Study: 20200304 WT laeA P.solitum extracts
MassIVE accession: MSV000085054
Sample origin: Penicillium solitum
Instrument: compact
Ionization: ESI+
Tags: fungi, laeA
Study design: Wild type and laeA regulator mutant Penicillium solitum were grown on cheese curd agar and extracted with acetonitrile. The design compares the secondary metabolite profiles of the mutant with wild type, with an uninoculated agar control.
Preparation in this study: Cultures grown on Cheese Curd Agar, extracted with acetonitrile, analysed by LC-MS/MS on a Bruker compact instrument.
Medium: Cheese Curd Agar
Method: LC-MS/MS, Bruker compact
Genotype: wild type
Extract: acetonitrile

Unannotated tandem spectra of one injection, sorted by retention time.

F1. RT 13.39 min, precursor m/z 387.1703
{"x": [116.064,118.973,131.958,132.096,137.054,146.974,149.041,153.089,155.088,172.018,173.129,175.131,176.010,178.044,181.082,187.019,201.957,209.118,210.052,219.174,223.064,225.044,255.880,256.263,267.164,279.166,288.090,294.307,296.331,303.681,318.241,320.262,326.176,368.376,385.293,385.366], "i": [4,4,4,4,4,4,4,4,5,4,4,5,5,4,7,5,4,4,4,5,7,8,4,4,10,7,4,5,12,4,6,12,4,4,100,6]}

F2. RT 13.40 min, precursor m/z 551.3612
{"x": [111.985,113.975,115.954,116.962,125.973,127.993,128.966,129.969,137.987,142.009,142.977,143.982,155.986,156.022,159.004,159.984,160.014,170.002,173.999,184.021,186.022,188.012,198.036,202.029,212.056,226.109,280.109,282.131,283.136,284.139,301.141,302.165,319.154,337.162,397.211,549.352], "i": [20,21,37,19,17,46,22,54,17,100,16,21,37,27,18,31,20,93,31,57,19,91,30,62,22,22,25,47,30,38,44,27,45,16,22,23]}

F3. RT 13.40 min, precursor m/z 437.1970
{"x": [123.089,133.101,149.027,149.077,158.007,165.026,172.024,174.005,176.037,177.183,179.059,183.996,186.026,207.917,225.041,239.133,240.142,306.160,310.191,311.188,317.186,327.203,328.203,345.115,345.229,355.130,355.212,356.189,357.203,367.317,373.190,374.206,415.228,416.196,435.298,437.191], "i": [7,8,11,6,13,11,10,8,14,8,9,6,6,6,7,6,6,10,7,7,7,16,9,6,6,6,11,24,6,7,7,15,6,9,8,100]}

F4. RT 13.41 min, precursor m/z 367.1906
{"x": [97.968,98.960,113.978,116.971,118.965,126.971,130.997,132.994,139.998,140.997,141.961,142.013,142.998,145.021,152.994,155.031,157.012,158.995,159.967,170.993,171.981,172.985,173.008,173.037,174.989,176.986,177.002,181.058,184.988,186.997,189.006,199.003,200.992,283.148,319.163,324.322], "i": [65,22,23,100,25,61,32,32,21,33,22,24,29,35,35,28,42,60,21,76,20,22,33,27,100,47,34,40,38,22,36,28,24,33,21,93]}

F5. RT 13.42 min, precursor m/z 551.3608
{"x": [95.970,101.060,113.972,115.954,127.995,129.976,131.985,140.986,141.970,142.006,142.024,155.989,159.982,170.005,172.116,173.997,184.017,188.014,200.006,200.033,226.088,240.083,256.267,266.941,269.080,280.111,282.130,283.132,283.153,284.138,287.951,301.146,319.166,384.118,415.257,549.435], "i": [18,22,19,23,28,29,29,18,20,35,17,27,27,55,16,37,34,100,24,21,17,21,17,18,21,16,22,34,27,20,16,72,40,18,24,17]}

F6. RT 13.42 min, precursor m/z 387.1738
{"x": [113.076,113.984,115.955,116.055,139.118,149.023,151.058,162.009,173.975,173.999,177.125,183.967,188.120,201.061,207.042,215.055,225.074,234.926,238.161,250.069,256.277,283.283,303.189,319.272,320.256,345.164,346.157,347.163,348.185,364.263,365.169,368.386,370.180,382.188,385.145,385.291], "i": [4,4,8,11,6,5,4,5,4,4,5,4,4,6,10,7,5,4,5,5,5,5,9,4,5,9,8,6,4,4,4,5,5,5,5,100]}

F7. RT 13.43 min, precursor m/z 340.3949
{"x": [98.096,99.080,100.074,111.080,113.969,114.105,115.961,123.081,125.103,128.986,131.926,156.174,156.991,159.978,163.074,163.148,167.003,167.986,182.994,186.997,191.022,197.113,199.129,205.101,213.043,215.046,215.871,230.869,236.167,240.229,260.870,273.041,283.338,308.845,327.197,340.394], "i": [7,6,10,5,13,5,10,7,7,6,5,5,6,9,5,6,7,5,5,6,6,7,5,6,6,6,5,6,7,7,6,5,6,6,7,100]}

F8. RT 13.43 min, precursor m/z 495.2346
{"x": [107.089,127.109,128.114,133.081,159.037,174.122,175.014,179.121,188.058,191.097,198.046,230.107,231.068,235.097,256.269,259.024,263.144,292.221,300.294,301.138,309.139,319.786,322.075,326.189,349.051,350.055,363.191,381.186,383.119,392.101,415.897,437.061,465.737,491.167,493.319,495.240], "i": [4,4,7,9,4,4,4,4,4,4,4,4,4,17,4,4,6,4,4,7,4,4,4,4,4,6,6,5,18,4,4,4,4,4,100,30]}

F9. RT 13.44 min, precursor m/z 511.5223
{"x": [96.937,102.096,113.106,133.087,134.086,142.156,173.011,184.020,188.032,198.049,213.227,228.235,254.252,256.262,257.265,271.978,274.012,274.281,282.875,283.262,284.259,301.264,304.990,309.099,317.975,318.087,327.242,351.041,373.225,390.186,433.259,439.211,445.067,487.857,509.266,509.345], "i": [3,3,4,7,3,3,4,4,3,3,4,4,4,100,18,3,3,3,3,14,4,3,3,3,3,3,4,3,3,3,3,6,3,3,5,4]}

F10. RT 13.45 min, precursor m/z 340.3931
{"x": [97.100,100.075,107.086,111.114,111.975,113.963,117.964,119.079,127.992,131.984,135.081,135.113,147.973,149.135,162.986,163.077,168.017,170.163,170.941,177.052,187.002,188.024,196.010,198.039,204.003,205.128,221.220,221.896,231.928,236.883,237.835,239.094,248.858,259.879,312.225,340.392], "i": [18,5,6,7,7,11,6,5,5,8,5,8,5,5,5,5,6,5,4,5,6,5,4,4,4,5,4,4,5,5,5,4,5,6,6,100]}

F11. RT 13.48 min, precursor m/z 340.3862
{"x": [95.086,97.067,97.103,100.077,101.068,107.093,111.079,111.113,112.962,114.095,119.084,120.085,128.109,135.117,141.126,141.988,142.010,156.179,174.991,181.986,185.040,188.009,191.123,193.987,198.880,203.907,205.041,207.013,215.965,225.076,230.871,252.907,263.224,294.219,301.728,328.986], "i": [51,51,100,52,33,35,30,29,43,31,42,29,57,42,35,30,38,38,36,31,33,35,29,31,36,32,30,34,54,39,35,39,40,29,31,31]}

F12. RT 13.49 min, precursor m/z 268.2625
{"x": [94.949,95.083,96.077,97.066,97.101,100.074,100.994,101.073,102.092,107.086,108.049,109.100,113.958,114.095,116.114,116.971,118.967,121.101,123.019,123.078,123.119,128.968,130.121,133.979,137.032,144.937,146.975,153.119,158.154,158.895,168.983,174.902,193.985,223.008,228.229,247.123], "i": [16,17,12,28,31,16,14,12,100,30,17,23,20,26,27,25,34,44,17,15,28,23,19,16,14,15,14,12,16,12,19,17,13,15,46,13]}

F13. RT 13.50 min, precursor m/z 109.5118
{"x": [95.954,96.007,97.006,97.929,97.955,98.008,98.961,99.949,100.952,101.949,102.945,102.962,103.949,104.018,104.958,106.012,106.942,106.968,107.011,107.950], "i": [16,9,11,7,20,14,100,65,40,52,21,7,15,7,8,25,7,5,11,6]}

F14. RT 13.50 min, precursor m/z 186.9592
{"x": [96.987,97.969,98.961,99.969,100.933,100.954,102.895,102.956,103.953,107.108,112.953,113.963,114.943,116.973,117.977,118.056,118.944,118.968,119.976,120.963,124.966,126.967,127.979,128.938,128.961,129.952,129.969,130.957,130.992,132.933,133.014,141.951,145.082,145.997,149.045,153.001], "i": [14,20,18,13,14,9,6,7,8,8,6,10,7,73,16,7,28,26,16,10,9,100,27,17,46,6,14,8,8,7,11,7,8,6,6,6]}

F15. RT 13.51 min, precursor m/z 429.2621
{"x": [95.088,109.102,117.074,118.965,139.113,149.999,157.021,167.065,167.104,171.004,172.052,185.117,189.014,191.017,203.124,203.165,209.011,247.255,273.074,301.140,302.142,309.294,311.295,312.293,313.306,315.123,315.155,317.128,329.061,336.189,342.973,363.172,411.302,427.241,427.293,429.263], "i": [14,26,9,11,15,10,10,9,62,20,11,21,93,12,21,9,11,9,9,80,11,11,62,25,10,72,30,43,11,11,12,9,11,100,29,50]}

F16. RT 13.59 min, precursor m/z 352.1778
{"x": [95.086,109.100,116.985,126.985,130.997,132.996,140.993,141.973,143.004,150.979,152.999,153.019,155.014,156.979,157.014,167.015,169.010,170.997,172.988,174.987,176.982,177.006,181.025,181.049,185.018,186.983,189.005,199.006,201.014,203.021,211.046,213.017,237.059,305.123,307.141,309.149], "i": [42,27,19,25,47,51,47,23,36,20,29,40,41,20,42,33,31,100,20,65,20,26,27,60,74,41,86,66,26,34,21,34,30,20,28,22]}

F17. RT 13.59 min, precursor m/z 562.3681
{"x": [127.990,129.967,141.970,155.987,159.982,167.982,169.999,184.021,198.031,220.050,224.045,232.055,236.056,237.061,238.064,239.062,251.073,252.078,252.105,253.083,255.060,256.086,263.229,265.251,267.090,269.088,270.087,282.281,298.120,306.127,307.142,308.144,309.153,325.148,326.167,327.154], "i": [13,17,10,31,16,11,13,24,11,13,11,15,13,26,97,20,39,61,24,17,12,28,12,15,13,21,20,42,14,34,12,100,51,12,20,14]}

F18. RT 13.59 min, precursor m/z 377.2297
{"x": [95.084,98.103,109.099,111.000,117.072,117.092,121.969,125.098,127.116,133.099,142.165,149.023,149.071,150.028,169.034,170.003,174.025,178.989,181.012,193.033,199.041,201.020,209.028,242.249,247.095,249.029,249.144,293.176,297.306,311.180,321.205,329.196,330.657,355.253,375.245,375.315], "i": [5,5,5,6,5,11,5,5,5,6,6,100,7,18,5,7,5,5,5,5,5,7,6,6,6,6,5,23,5,6,7,9,5,5,5,5]}

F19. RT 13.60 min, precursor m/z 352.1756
{"x": [95.083,109.101,116.987,118.976,131.002,132.996,133.098,140.998,142.999,144.994,152.996,153.018,155.012,156.979,167.034,169.009,170.995,171.025,172.991,174.990,181.019,181.050,184.987,185.009,186.983,186.999,189.007,191.005,195.079,197.007,199.004,199.029,200.994,201.021,203.022,213.052], "i": [30,19,22,18,71,27,20,22,38,17,51,18,27,20,41,22,52,25,30,45,23,43,49,100,19,19,82,17,17,17,27,34,22,18,30,20]}

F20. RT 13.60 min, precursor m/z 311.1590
{"x": [95.085,105.069,108.053,110.075,110.091,113.961,118.082,118.977,121.034,123.112,126.986,133.094,135.045,136.051,140.989,142.991,146.072,147.054,149.947,152.992,154.006,154.960,155.159,161.097,162.100,167.872,173.956,177.994,209.115,268.262,268.297,272.901,281.905,282.150,293.208,294.207], "i": [6,10,4,5,4,4,4,5,4,5,7,7,89,15,4,5,6,4,5,4,4,4,4,100,18,5,4,4,4,5,5,5,4,5,4,4]}

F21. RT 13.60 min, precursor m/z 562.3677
{"x": [111.081,125.099,125.130,129.969,142.121,155.987,173.994,192.053,220.053,224.048,237.058,238.066,238.094,239.064,250.094,251.073,252.082,253.085,255.063,256.070,265.093,265.256,269.078,270.091,280.143,280.257,282.277,283.282,306.128,306.157,307.135,308.143,309.146,309.176,326.155,327.160], "i": [11,9,15,13,16,11,9,20,9,29,25,56,16,15,9,28,36,13,11,13,9,39,27,21,10,8,100,15,21,11,14,65,18,9,26,11]}

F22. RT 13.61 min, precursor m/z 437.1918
{"x": [95.087,114.965,129.972,139.997,141.958,152.988,159.980,161.033,162.999,168.007,171.009,188.013,196.970,208.014,210.034,210.987,214.029,223.025,224.045,237.055,238.064,240.098,251.076,252.085,266.101,269.079,306.123,308.136,308.160,317.307,326.159,329.157,334.973,340.174,435.342,437.194], "i": [6,6,13,6,8,12,8,7,6,10,6,8,8,6,6,6,6,11,11,15,10,8,11,11,9,16,25,11,11,6,6,6,7,6,7,100]}

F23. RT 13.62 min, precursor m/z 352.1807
{"x": [95.085,116.984,127.992,128.975,131.001,132.993,140.999,142.995,145.015,153.001,154.994,155.014,155.035,157.008,161.008,163.018,167.010,167.038,167.993,169.000,170.024,170.995,174.992,181.056,184.985,185.011,187.003,188.009,189.004,194.993,197.040,197.060,199.001,199.024,205.017,325.142], "i": [32,38,23,20,21,30,31,67,29,22,25,23,23,19,16,15,40,34,18,31,14,55,40,27,46,100,48,15,50,14,17,15,26,31,15,16]}

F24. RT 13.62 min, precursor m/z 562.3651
{"x": [95.086,97.101,100.076,109.098,111.079,111.120,114.089,121.100,123.130,128.105,135.116,139.113,142.124,149.131,153.127,156.140,163.149,170.153,177.164,182.005,191.182,226.217,237.052,238.066,247.243,248.281,251.080,252.078,253.081,265.257,269.086,282.279,283.103,283.291,306.121,308.146], "i": [6,16,9,5,5,5,13,12,4,4,9,5,6,6,7,7,6,5,4,4,5,4,6,5,23,4,5,5,4,18,4,100,5,17,5,8]}

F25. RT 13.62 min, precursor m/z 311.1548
{"x": [109.103,115.971,116.105,119.080,125.995,128.004,133.104,135.044,135.101,136.044,140.991,145.094,148.889,154.974,154.996,155.892,159.006,161.095,161.136,162.097,167.033,167.962,168.028,168.887,169.906,177.056,183.014,201.003,208.028,216.871,218.865,223.995,236.056,255.044,268.268,271.272], "i": [7,10,6,7,7,6,7,63,8,12,7,7,6,5,7,6,6,100,6,16,8,5,6,7,7,11,6,7,6,6,11,6,6,6,8,6]}

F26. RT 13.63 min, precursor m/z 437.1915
{"x": [97.966,129.965,141.955,149.022,153.125,154.057,157.021,170.005,171.052,173.003,174.003,186.990,188.021,205.052,219.009,224.059,237.053,238.057,248.040,251.067,263.123,265.101,270.107,280.095,287.891,291.235,297.119,303.116,304.127,308.153,319.271,331.198,333.153,367.861,368.201,369.248], "i": [50,97,58,82,45,53,45,45,52,47,60,57,60,46,79,75,52,93,44,100,48,61,49,61,44,47,46,81,47,78,52,84,45,52,44,46]}

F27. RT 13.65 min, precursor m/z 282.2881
{"x": [95.086,96.086,97.065,97.101,98.069,98.104,99.082,100.076,100.112,101.080,105.071,107.085,108.089,109.101,110.101,111.080,111.117,112.083,114.091,114.127,121.101,122.104,123.116,125.096,128.107,128.142,135.116,136.120,139.112,142.121,149.132,153.127,163.146,198.222,240.268,241.274], "i": [82,8,62,100,4,10,3,64,9,3,5,52,5,35,4,40,19,4,36,5,42,4,8,18,12,4,26,4,8,4,11,4,4,3,17,4]}

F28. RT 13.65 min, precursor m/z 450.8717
{"x": [111.117,128.110,133.090,154.132,156.142,179.139,184.035,188.018,212.050,260.181,265.144,265.248,265.275,282.284,303.247,308.246,308.739,308.784,309.239,309.739,310.245,310.752,311.271,318.279,334.254,337.231,339.205,340.212,341.216,353.223,368.225,384.311,442.895,448.337,449.286,449.354], "i": [6,7,8,6,4,4,9,5,4,5,4,6,4,14,5,7,69,7,100,54,4,5,7,5,4,4,40,16,15,4,4,4,7,4,74,45]}

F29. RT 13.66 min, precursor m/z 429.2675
{"x": [97.105,104.953,109.101,121.104,139.108,156.998,159.002,167.033,167.068,167.103,168.114,169.023,169.118,170.118,171.004,173.012,174.014,185.123,186.027,189.013,190.019,236.083,288.271,294.189,301.140,302.142,309.277,309.312,311.294,315.119,316.119,317.132,318.137,332.831,427.243,427.300], "i": [7,10,17,10,12,7,10,8,10,100,13,9,15,7,29,12,11,13,14,60,11,9,8,7,54,31,8,7,24,86,28,24,11,7,75,20]}

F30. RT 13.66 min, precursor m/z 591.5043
{"x": [118.104,184.030,186.023,198.039,202.042,282.282,283.309,305.272,307.736,308.256,308.738,308.792,309.236,309.739,310.234,310.740,311.163,312.160,313.151,318.237,324.748,325.265,329.177,338.197,339.203,339.276,340.207,341.198,342.197,346.197,449.383,449.871,450.377,450.881,451.479,589.425], "i": [3,3,5,3,4,10,3,4,5,6,52,2,100,29,10,7,5,4,5,4,3,4,2,16,16,2,5,10,3,2,8,12,8,8,2,11]}

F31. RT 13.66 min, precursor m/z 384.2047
{"x": [95.087,102.092,120.092,139.010,140.989,143.998,157.992,158.010,159.992,164.019,168.011,169.002,169.992,170.009,170.029,171.029,172.008,172.028,174.005,179.037,182.016,182.033,184.021,186.023,188.024,190.028,195.062,198.049,199.042,200.035,224.054,228.147,251.089,252.140,352.187,354.210], "i": [68,71,26,24,40,23,24,47,34,33,39,43,39,69,43,40,62,37,80,24,34,35,100,68,29,27,26,28,22,43,24,24,30,23,36,47]}

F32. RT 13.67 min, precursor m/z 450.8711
{"x": [100.075,128.103,133.091,147.112,162.004,182.024,186.117,229.063,233.088,242.091,247.241,282.280,297.302,301.232,302.260,307.109,308.235,308.741,309.241,309.307,309.740,310.242,310.735,316.138,324.750,325.255,339.204,340.213,341.203,343.203,344.185,353.207,433.891,448.361,449.287,449.359], "i": [3,3,4,3,3,3,3,4,3,3,4,3,3,3,3,3,4,34,62,3,35,8,6,3,4,3,17,3,9,5,3,4,4,5,100,32]}

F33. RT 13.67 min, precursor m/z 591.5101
{"x": [112.075,170.006,170.158,184.029,241.183,264.239,265.254,282.276,283.291,295.889,304.269,306.263,306.292,307.754,308.234,308.738,309.144,309.237,309.738,310.251,310.755,311.157,326.254,327.168,338.192,339.202,340.206,341.198,354.204,449.372,449.418,449.879,450.376,451.381,452.372,589.427], "i": [3,4,3,3,4,3,3,20,4,3,4,5,3,3,5,57,5,100,34,5,3,4,3,3,27,27,4,8,4,12,4,28,12,4,4,17]}

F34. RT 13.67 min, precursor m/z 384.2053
{"x": [127.039,131.000,139.014,139.983,141.000,141.996,142.035,152.999,153.988,155.997,157.986,158.018,170.011,172.002,172.024,174.005,176.007,181.051,184.000,184.024,186.031,188.025,196.041,198.036,200.033,224.044,233.077,240.152,332.171,336.202,337.192,337.232,352.189,352.226,354.218,354.250], "i": [33,34,30,42,47,38,34,42,43,56,44,32,86,64,48,81,40,33,100,93,33,65,31,95,60,32,35,32,35,37,32,32,60,47,47,48]}

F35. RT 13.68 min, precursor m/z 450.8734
{"x": [111.118,112.074,133.090,161.064,170.156,172.131,213.076,228.062,265.251,278.132,282.281,288.764,293.273,293.781,304.262,308.236,308.738,309.237,309.746,310.240,311.297,324.816,325.258,325.749,335.198,336.199,339.213,340.203,341.202,342.226,353.237,394.065,423.275,448.330,449.286,449.363], "i": [3,4,4,3,3,4,3,3,6,3,5,3,4,3,5,5,67,78,26,5,4,3,4,4,5,3,18,5,9,3,4,3,3,3,100,42]}

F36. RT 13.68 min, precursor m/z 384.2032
{"x": [96.044,101.997,102.013,102.091,124.121,140.982,147.005,157.988,158.020,165.020,170.009,170.028,172.010,173.020,174.002,181.058,182.022,184.003,184.026,186.031,186.053,188.016,195.068,198.022,198.053,199.015,200.007,200.041,254.180,261.108,332.196,334.186,336.200,352.201,353.246,354.206], "i": [19,21,19,35,26,25,35,31,19,22,92,35,40,31,60,20,32,77,100,20,23,42,39,31,27,19,26,20,19,18,22,25,22,30,22,33]}

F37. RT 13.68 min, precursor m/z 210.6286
{"x": [95.051,98.986,109.092,112.967,113.963,113.984,115.024,116.972,118.968,121.985,123.966,125.966,126.004,126.969,127.979,128.965,129.993,130.958,130.976,131.972,132.985,139.984,142.008,142.981,144.002,144.989,150.991,152.974,157.002,157.052,160.997,169.982,170.010,175.009,177.009,199.048], "i": [13,14,16,35,22,14,13,100,19,19,14,16,13,36,14,25,16,13,19,19,16,50,16,19,15,31,16,13,14,12,31,16,16,12,12,12]}

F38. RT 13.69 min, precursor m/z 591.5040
{"x": [107.090,115.111,184.020,191.177,198.037,200.147,202.034,264.244,265.259,282.275,308.239,308.740,309.133,309.237,309.292,309.739,310.231,310.729,311.149,317.070,325.252,338.197,338.225,339.205,340.198,341.215,355.070,434.223,449.372,449.869,449.906,450.378,450.867,471.095,589.419,589.457], "i": [5,6,6,5,8,7,6,6,5,14,5,35,5,100,6,22,11,9,8,5,6,26,13,27,16,8,5,6,15,12,10,10,12,5,27,19]}

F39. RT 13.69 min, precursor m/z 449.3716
{"x": [98.072,100.073,133.098,135.111,165.164,166.163,199.872,202.027,214.053,240.137,273.718,278.230,279.979,301.763,302.247,304.283,308.245,308.740,308.781,309.241,309.305,309.739,310.240,339.210,341.102,341.202,341.244,353.220,354.203,370.282,374.304,386.130,387.676,394.083,432.330,447.272], "i": [11,11,10,10,13,10,11,10,11,10,11,10,12,16,11,13,10,100,12,58,18,18,19,62,14,22,22,17,12,13,12,10,10,10,12,11]}

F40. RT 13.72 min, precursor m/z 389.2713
{"x": [99.047,107.971,116.057,121.098,145.014,149.022,149.949,150.026,155.103,162.986,169.024,175.008,175.959,176.979,178.122,181.058,185.045,195.066,207.024,211.143,216.180,223.063,230.213,240.041,241.122,242.114,244.073,256.279,269.254,281.055,281.091,287.149,308.151,308.168,339.289,387.301], "i": [13,33,27,14,13,100,14,16,13,12,10,13,12,10,11,16,13,12,15,15,12,12,21,10,12,10,21,17,11,15,12,11,17,19,12,27]}
